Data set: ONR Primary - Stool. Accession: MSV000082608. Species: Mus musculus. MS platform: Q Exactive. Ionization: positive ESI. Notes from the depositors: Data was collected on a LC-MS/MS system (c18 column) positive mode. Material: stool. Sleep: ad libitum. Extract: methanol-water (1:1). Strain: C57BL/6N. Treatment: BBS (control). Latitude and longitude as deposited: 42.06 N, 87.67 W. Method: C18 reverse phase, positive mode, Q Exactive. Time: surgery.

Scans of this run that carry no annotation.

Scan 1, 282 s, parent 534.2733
strong (>30%): 447.2408 465.2525
medium (5-30%): 144.1022 429.2333 466.2560 483.2632 493.2455 511.2570
weak (<5%): 50.9546 75.0689 82.0664 122.0743 186.9225 448.2486 479.9350

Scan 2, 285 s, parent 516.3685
strong (>30%): 104.1069 516.3713
medium (5-30%): 84.0812 107.0858
weak (<5%): 72.9892

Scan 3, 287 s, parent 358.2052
strong (>30%): 317.1780 335.1892
medium (5-30%): 311.2768 336.1930 353.2002
weak (<5%): 56.9652 67.0545 70.0656 76.0949 81.0700 83.0859 95.0856 107.0854 109.1011 115.9033 121.1012 133.1014 150.9920 161.1328 177.9292 257.9963 293.2675 318.1849 358.2044

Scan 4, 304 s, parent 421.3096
strong (>30%): 81.0700 95.0854 107.0854 109.1011 119.0852 121.1012 133.1011 149.0965 159.1167 173.1322 185.1323 187.1478 201.1640 421.3065
medium (5-30%): 69.0702 93.0699 105.0700 131.0855 135.1168 145.1012 147.1168 149.1325 157.1013 161.1326 163.1479 171.1172 175.1481 183.1170 189.1272 189.1632 199.1478 213.1639 233.1549 253.1951 267.2104 375.3052

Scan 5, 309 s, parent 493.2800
strong (>30%): 493.2755
medium (5-30%): 475.2632
weak (<5%): 79.9183 105.0697 333.9899

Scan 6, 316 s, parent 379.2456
strong (>30%): 379.2461
medium (5-30%): 73.0525 81.0700 82.9778 95.0856 119.0204 137.1103 237.0202 272.9532 291.9575
weak (<5%): 56.9338

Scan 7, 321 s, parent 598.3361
strong (>30%): 162.0549 190.0498 208.0602
weak (<5%): 111.0808 127.0812 180.1012 209.0645 355.2602

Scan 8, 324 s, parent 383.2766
strong (>30%): 383.2769
medium (5-30%): 69.0702 81.0700 85.0284 95.0856 105.0695 105.8497 109.1010 121.1013 145.1010 161.1327 244.7401 337.1308

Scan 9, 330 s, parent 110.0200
strong (>30%): 87.0041
medium (5-30%): 67.0546 77.9990 88.0042 96.0093
weak (<5%): 72.9374 81.0700 86.0064 90.9476 97.0097

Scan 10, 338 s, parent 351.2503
strong (>30%): 351.2502
weak (<5%): 59.9710 81.0703 93.0701 95.0856 107.0853 109.1009 163.1471 171.1152

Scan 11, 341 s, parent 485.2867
strong (>30%): 485.2901
medium (5-30%): 81.0702 93.9554 95.0854 109.1011 149.0961 175.1479 272.7772 421.3080

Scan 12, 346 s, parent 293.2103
strong (>30%): 67.0545 81.0700 93.0697 95.0854 109.1013 151.1117 265.2160 275.2006 293.2079
medium (5-30%): 55.0547 57.0703 69.0702 79.0544 83.0856 91.0541 95.0491 97.1011 105.0699 107.0854 119.0855 121.1013 123.1165 125.0594 131.0855 133.1010 135.1168 137.0959 145.1015 149.0958 153.0909 159.1167 163.1120 167.1064 173.1330 223.1326 247.2055

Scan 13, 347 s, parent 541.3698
strong (>30%): 541.3705
medium (5-30%): 481.3491
weak (<5%): 57.9859 70.9522 72.0670 76.0806 359.4159 482.3532

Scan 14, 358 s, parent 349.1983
strong (>30%): 349.1982
medium (5-30%): 55.9603 246.2515 270.0206 325.2379 331.2621
weak (<5%): 62.9232

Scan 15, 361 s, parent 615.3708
strong (>30%): 277.0886 615.3714
medium (5-30%): 140.9499 149.0961 162.9047 202.9767 283.2581 523.3228

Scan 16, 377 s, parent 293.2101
strong (>30%): 67.0545 81.0699 95.0491 95.0857 151.1114 275.1998 293.2079
medium (5-30%): 55.0547 69.0701 71.0859 79.0542 83.0856 91.0543 93.0699 99.0805 107.0856 109.0648 109.1010 119.0852 121.1011 123.0809 123.1161 131.0855 133.1010 135.1164 145.1010 147.1169 149.0962 149.1328 159.1162 163.1112 223.1335
weak (<5%): 53.8943

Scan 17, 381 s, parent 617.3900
strong (>30%): 277.0890 617.3866
medium (5-30%): 140.0684 525.3397
weak (<5%): 74.8851 425.9109 473.7489 554.9064

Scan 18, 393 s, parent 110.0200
strong (>30%): 87.0041
medium (5-30%): 77.9989 88.0041 96.0092
weak (<5%): 67.0545 72.9373 86.0063 90.9477 97.0095

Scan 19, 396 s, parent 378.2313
strong (>30%): 319.1942 337.2047 355.2156
medium (5-30%): 243.0905 261.1009 338.2086
weak (<5%): 95.0854 109.1009 145.1004 161.9505 163.0749 199.1469 245.1530 283.0380 320.1976

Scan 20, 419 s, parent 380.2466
strong (>30%): 321.2094 339.2204 357.2310
medium (5-30%): 338.1871 340.2234
weak (<5%): 189.0061 321.2448 322.2142 358.2360 375.2445

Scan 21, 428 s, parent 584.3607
strong (>30%): 561.3458
medium (5-30%): 84.9600 543.3353 562.3532 579.3569 584.3638

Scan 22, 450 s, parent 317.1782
strong (>30%): 317.1782
weak (<5%): 56.9650 153.9814 191.0514 233.9482 278.7786

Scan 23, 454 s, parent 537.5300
strong (>30%): 282.2781
medium (5-30%): 108.1065 179.1868 188.0780 207.1965 281.2950 299.3055
weak (<5%): 86.0912

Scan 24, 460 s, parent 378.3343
strong (>30%): 378.3346
medium (5-30%): 187.1490
weak (<5%): 52.2277 59.7597 67.5332 251.5018 343.9205 344.5867

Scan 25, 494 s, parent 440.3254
strong (>30%): 440.3251
medium (5-30%): 60.9176 143.9066 158.0339 305.2792
weak (<5%): 60.9831 99.0465

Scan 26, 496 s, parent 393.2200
strong (>30%): 329.1766 347.1882
medium (5-30%): 307.1335 309.1511 311.1653 327.1615 330.1803
weak (<5%): 72.9374 310.1528 348.1917 352.1927

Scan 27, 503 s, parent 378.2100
strong (>30%): 335.1663 337.1819 355.1926
medium (5-30%): 333.1497 356.1967 378.2071
weak (<5%): 70.9579 72.9374 90.9477 237.0584 336.1773 338.1834 353.1776

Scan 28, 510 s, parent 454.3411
strong (>30%): 454.3412
medium (5-30%): 172.0492 305.2812
weak (<5%): 86.0606 125.9884 142.9545 219.2004 405.2212

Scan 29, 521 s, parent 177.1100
strong (>30%): 135.9267 153.9367 177.1135
medium (5-30%): 88.0219 94.9001 107.0863 118.9671 119.0499 136.0872 149.0818 171.9472
weak (<5%): 50.9714

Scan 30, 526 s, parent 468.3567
strong (>30%): 468.3568
medium (5-30%): 186.0647 305.2810
weak (<5%): 82.9118 106.8753 160.0765 277.7735 338.3677 344.0879
